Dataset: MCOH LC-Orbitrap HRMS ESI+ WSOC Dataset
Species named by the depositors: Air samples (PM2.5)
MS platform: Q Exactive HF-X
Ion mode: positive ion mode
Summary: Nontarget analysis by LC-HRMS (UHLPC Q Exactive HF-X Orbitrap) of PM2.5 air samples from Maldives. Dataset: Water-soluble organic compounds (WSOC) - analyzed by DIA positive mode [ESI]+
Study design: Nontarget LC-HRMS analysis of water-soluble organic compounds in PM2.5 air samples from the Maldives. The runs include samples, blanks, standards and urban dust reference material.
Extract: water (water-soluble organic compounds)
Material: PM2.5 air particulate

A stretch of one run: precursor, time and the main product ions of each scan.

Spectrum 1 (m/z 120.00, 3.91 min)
53.0389	418
55.0546	999
58.0290	635
65.0388	521
67.0544	552
79.0590	838
81.0773	483
91.0595	739
95.0535	470
100.0791	841

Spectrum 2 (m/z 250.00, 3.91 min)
55.0546	726
57.0702	999
65.0387	498
69.0700	736
71.0856	480
79.0591	492
81.0773	529
83.0931	524
91.0593	646
95.0899	587

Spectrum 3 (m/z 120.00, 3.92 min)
53.0389	401
55.0546	999
58.0290	633
65.0387	524
67.0544	518
79.0590	832
81.0772	456
91.0594	677
95.0535	454
100.0791	846

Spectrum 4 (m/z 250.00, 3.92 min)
55.0546	714
57.0702	999
69.0700	717
71.0856	523
79.0590	504
81.0773	583
83.0930	603
91.0595	762
95.0899	581
115.0543	458

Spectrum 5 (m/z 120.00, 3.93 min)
53.0389	435
55.0546	999
58.0290	642
65.0387	570
67.0544	587
79.0591	831
81.0773	452
91.0594	748
95.0535	491
100.0791	875

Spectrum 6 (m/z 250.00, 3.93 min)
55.0546	677
57.0702	999
65.0387	441
69.0700	707
71.0856	529
79.0590	493
81.0773	501
83.0931	486
91.0594	609
95.0899	553

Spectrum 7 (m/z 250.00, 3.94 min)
59.0606	578
101.0107	140
104.9935	390
119.0190	999
121.0165	150
137.0295	756
164.9205	136
176.9648	135
179.0401	139
219.0200	179

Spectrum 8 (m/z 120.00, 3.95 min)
58.0654	362
59.0732	151
60.0447	138
90.9212	155
91.9290	154
100.0792	140
101.0107	999
102.0114	123
103.0083	141
106.9485	172

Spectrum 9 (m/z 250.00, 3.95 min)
59.0606	325
101.0107	401
104.9936	268
119.0190	999
120.0195	116
121.0165	151
137.0295	235
160.0455	109
161.0295	122
219.0201	139

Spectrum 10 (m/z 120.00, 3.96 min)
58.0290	137
58.0654	424
59.0732	163
60.0447	189
90.9212	151
91.9290	154
100.0791	226
101.0107	999
103.0083	143
106.9485	173

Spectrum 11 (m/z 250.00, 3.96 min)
59.0606	320
101.0107	456
104.9936	225
119.0190	999
120.0196	119
121.0166	153
137.0296	213
160.0455	146
161.0295	122
219.0201	130

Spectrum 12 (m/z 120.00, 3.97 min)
58.0290	151
58.0654	351
59.0732	132
60.0447	234
90.9212	130
91.9290	129
100.0791	286
101.0107	999
103.0083	141
106.9485	167

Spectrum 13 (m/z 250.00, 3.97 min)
59.0606	266
101.0107	445
104.9936	180
119.0190	999
120.0196	132
121.0166	147
137.0296	229
160.0455	153
161.0295	138
219.0201	143

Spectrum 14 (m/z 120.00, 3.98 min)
55.0546	165
58.0290	220
58.0654	352
59.0732	129
60.0447	288
100.0791	371
101.0107	999
102.0114	133
103.0083	134
106.9485	148

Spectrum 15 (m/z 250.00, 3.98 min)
59.0606	251
101.0107	425
104.9936	133
119.0190	999
121.0166	148
137.0296	210
142.0350	128
160.0455	208
161.0295	135
219.0201	143

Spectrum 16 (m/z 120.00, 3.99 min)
58.0290	179
58.0654	371
59.0732	139
60.0447	316
90.9212	140
96.0488	127
100.0791	322
101.0107	999
103.0083	153
106.9485	140

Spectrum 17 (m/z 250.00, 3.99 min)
59.0606	193
101.0107	445
119.0190	999
120.0195	123
121.0165	144
137.0295	227
142.0350	134
160.0454	228
161.0295	138
219.0200	142

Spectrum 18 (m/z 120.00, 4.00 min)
55.0546	142
58.0290	199
58.0654	309
60.0446	354
90.9212	122
96.0488	122
100.0791	360
101.0107	999
103.0083	136
106.9485	134

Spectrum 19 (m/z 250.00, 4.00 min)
59.0606	176
101.0107	483
119.0190	999
121.0165	151
137.0295	223
142.0350	151
160.0455	232
161.0295	149
219.0201	167
243.0200	121

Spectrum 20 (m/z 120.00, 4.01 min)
55.0546	145
58.0290	185
58.0654	302
60.0446	328
96.0488	137
100.0791	322
101.0107	999
102.0114	130
103.0083	143
106.9485	121

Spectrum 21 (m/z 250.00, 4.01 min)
59.0606	130
101.0107	461
119.0190	999
121.0165	152
137.0295	207
142.0350	163
160.0454	266
161.0295	148
219.0201	194
243.0200	132

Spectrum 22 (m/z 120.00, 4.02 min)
55.0546	129
58.0290	169
58.0654	258
60.0446	296
96.0487	118
100.0791	296
101.0107	999
102.0114	131
103.0083	146
106.9485	109

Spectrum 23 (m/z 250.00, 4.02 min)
101.0107	477
119.0190	999
120.0196	130
121.0165	146
137.0295	215
142.0350	191
160.0455	312
161.0295	144
219.0201	193
243.0200	130

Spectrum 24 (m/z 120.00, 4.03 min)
55.0546	115
58.0290	148
58.0654	207
60.0446	296
96.0487	112
100.0791	303
101.0107	999
102.0113	116
103.0083	125
106.9485	99

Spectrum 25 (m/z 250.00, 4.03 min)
101.0107	499
119.0190	999
121.0165	149
137.0295	208
142.0350	190
160.0455	309
161.0295	146
179.0402	124
219.0201	221
243.0199	161

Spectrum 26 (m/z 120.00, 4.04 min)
55.0546	130
58.0290	168
58.0654	201
60.0446	367
67.0544	90
96.0488	123
100.0791	318
101.0107	999
102.0114	113
103.0083	137

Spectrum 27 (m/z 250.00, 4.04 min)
101.0107	546
118.0350	122
119.0190	999
121.0166	136
137.0296	186
142.0350	236
160.0455	381
161.0295	143
219.0201	201
243.0201	184

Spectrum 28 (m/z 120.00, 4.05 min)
55.0546	113
58.0290	142
58.0654	161
60.0446	335
67.0544	77
96.0487	114
100.0791	250
101.0107	999
102.0114	114
103.0083	134

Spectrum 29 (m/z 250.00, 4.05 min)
101.0107	531
119.0190	999
120.0195	120
121.0165	149
137.0296	199
142.0350	216
160.0455	359
161.0295	170
219.0201	227
243.0200	209

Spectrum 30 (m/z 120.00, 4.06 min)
55.0546	99
58.0290	135
58.0654	143
60.0446	301
67.0544	75
96.0488	101
100.0791	246
101.0107	999
102.0113	121
103.0083	136

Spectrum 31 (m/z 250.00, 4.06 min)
101.0107	548
119.0190	999
120.0195	119
121.0165	146
137.0295	178
142.0350	240
160.0454	360
161.0295	140
219.0201	229
243.0200	206

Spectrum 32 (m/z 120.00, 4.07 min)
55.0546	100
58.0290	131
58.0654	138
60.0447	329
96.0488	99
100.0791	221
101.0107	999
102.0113	117
103.0083	140
106.9485	75

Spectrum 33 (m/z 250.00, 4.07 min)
101.0107	563
119.0190	999
120.0195	121
121.0166	141
137.0296	185
142.0350	243
160.0455	386
161.0295	154
219.0201	245
243.0200	211

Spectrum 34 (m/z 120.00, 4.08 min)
55.0546	98
56.0498	67
58.0290	142
58.0654	157
60.0446	346
96.0488	79
100.0791	228
101.0107	999
102.0113	118
103.0083	152

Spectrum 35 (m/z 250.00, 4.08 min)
101.0107	553
119.0190	999
120.0195	125
121.0166	148
137.0296	181
142.0350	252
160.0455	385
161.0296	161
219.0201	235
243.0201	240

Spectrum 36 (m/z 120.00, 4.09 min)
55.0546	90
58.0290	109
58.0654	116
60.0446	303
96.0487	91
100.0791	202
101.0107	999
102.0114	112
103.0083	137
106.9485	67

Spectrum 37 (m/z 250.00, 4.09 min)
101.0107	575
119.0190	999
120.0195	119
121.0165	138
137.0296	182
142.0350	248
160.0455	406
161.0295	156
219.0201	246
243.0200	263

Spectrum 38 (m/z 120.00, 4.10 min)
55.0546	85
58.0290	116
58.0654	139
60.0446	326
67.0543	68
96.0488	79
100.0791	208
101.0107	999
102.0114	131
103.0083	146

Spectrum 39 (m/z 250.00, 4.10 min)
101.0107	579
119.0190	999
120.0195	108
121.0165	154
137.0295	176
142.0350	281
160.0455	423
161.0295	158
219.0201	257
243.0200	263

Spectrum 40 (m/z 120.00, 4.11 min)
58.0290	109
58.0654	130
60.0447	311
84.0875	68
96.0487	90
98.9788	87
100.0791	179
101.0107	999
102.0113	99
103.0083	135

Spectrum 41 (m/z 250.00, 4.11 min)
101.0107	567
119.0190	999
120.0195	131
121.0165	142
137.0295	175
142.0350	278
160.0455	421
161.0295	158
219.0201	258
243.0200	272

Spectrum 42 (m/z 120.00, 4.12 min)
56.9651	89
58.0290	112
58.0654	137
60.0446	360
96.0487	94
98.9787	129
100.0791	205
101.0107	999
102.0114	133
103.0083	142

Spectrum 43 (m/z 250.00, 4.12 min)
98.9784	193
101.0107	605
119.0190	999
121.0165	149
137.0295	176
142.0350	290
160.0454	480
161.0294	167
219.0200	224
243.0200	260

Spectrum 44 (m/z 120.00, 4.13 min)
56.9651	128
58.0290	82
58.0654	143
60.0446	392
96.0487	96
98.9787	168
100.0791	185
101.0107	999
102.0113	124
103.0083	135

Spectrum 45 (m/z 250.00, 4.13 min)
56.9651	213
98.9785	276
101.0107	531
119.0190	999
137.0295	179
142.0350	325
160.0455	516
161.0295	158
219.0201	224
243.0199	222

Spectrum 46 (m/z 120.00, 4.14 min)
56.9651	209
58.0290	117
58.0654	147
60.0446	451
98.9787	276
100.0791	198
101.0107	999
102.0114	124
103.0083	155
116.9860	116

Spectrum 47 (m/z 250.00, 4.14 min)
56.9651	338
98.9786	391
101.0107	612
119.0190	999
137.0295	173
142.0350	374
160.0455	550
161.0295	146
219.0201	216
243.0200	235

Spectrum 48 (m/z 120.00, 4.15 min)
56.9651	268
58.0654	144
60.0446	491
90.9211	129
98.9787	353
100.0791	204
101.0107	999
103.0083	128
106.9485	162
116.9859	140

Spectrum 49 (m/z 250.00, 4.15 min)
56.9651	437
98.9786	551
101.0107	599
116.9855	176
119.0190	999
137.0295	186
142.0350	431
160.0454	668
219.0200	199
243.0199	214

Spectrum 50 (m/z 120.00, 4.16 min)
56.9650	285
58.0654	167
60.0446	796
90.9211	202
91.9290	165
98.9787	439
100.0791	204
101.0107	999
106.9485	227
116.9859	170

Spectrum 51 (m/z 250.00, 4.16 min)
56.9650	563
98.9786	793
101.0107	610
116.9856	260
119.0189	999
137.0295	176
142.0349	553
160.0454	780
219.0199	193
243.0199	221

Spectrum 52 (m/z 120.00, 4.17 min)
56.9651	407
58.0654	168
60.0446	962
90.9211	157
96.0487	202
98.9787	567
100.0791	196
101.0107	999
106.9485	207
116.9859	214

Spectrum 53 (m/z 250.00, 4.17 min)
56.9650	666
98.9786	935
101.0107	635
116.9856	294
118.0349	187
119.0189	999
142.0349	565
160.0454	852
219.0200	190
243.0199	206

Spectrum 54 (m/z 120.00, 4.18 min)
56.9651	501
58.0654	148
60.0446	888
85.0576	171
96.0488	226
98.9788	624
100.0791	225
101.0107	999
106.9485	153
116.9860	261

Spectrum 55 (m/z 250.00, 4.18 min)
56.9651	745
98.9787	999
101.0107	613
116.9856	330
118.0349	203
119.0190	971
142.0350	586
160.0455	904
219.0201	170
243.0199	218

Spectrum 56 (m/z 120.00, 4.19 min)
56.9651	527
58.0654	180
60.0446	999
85.0576	181
96.0487	277
98.9787	675
100.0791	193
101.0107	987
103.0083	156
116.9859	265

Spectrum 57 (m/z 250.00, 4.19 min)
56.9651	661
98.9787	999
101.0107	585
116.9857	319
118.0349	158
119.0190	899
142.0350	496
160.0454	757
219.0200	165
243.0199	196

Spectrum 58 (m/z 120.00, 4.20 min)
56.9651	511
58.0654	152
60.0446	988
85.0576	178
96.0487	288
98.9787	714
100.0791	200
101.0107	999
103.0083	157
116.9859	271

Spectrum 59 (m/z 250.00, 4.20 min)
56.9651	694
98.9787	999
101.0107	508
116.9857	344
119.0190	861
137.0295	156
142.0350	415
160.0455	628
219.0201	171
243.0200	174

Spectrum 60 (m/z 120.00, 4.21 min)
56.0498	131
56.9651	583
58.0654	165
60.0446	783
85.0576	212
96.0487	278
98.9787	754
100.0791	180
101.0107	999
116.9859	308
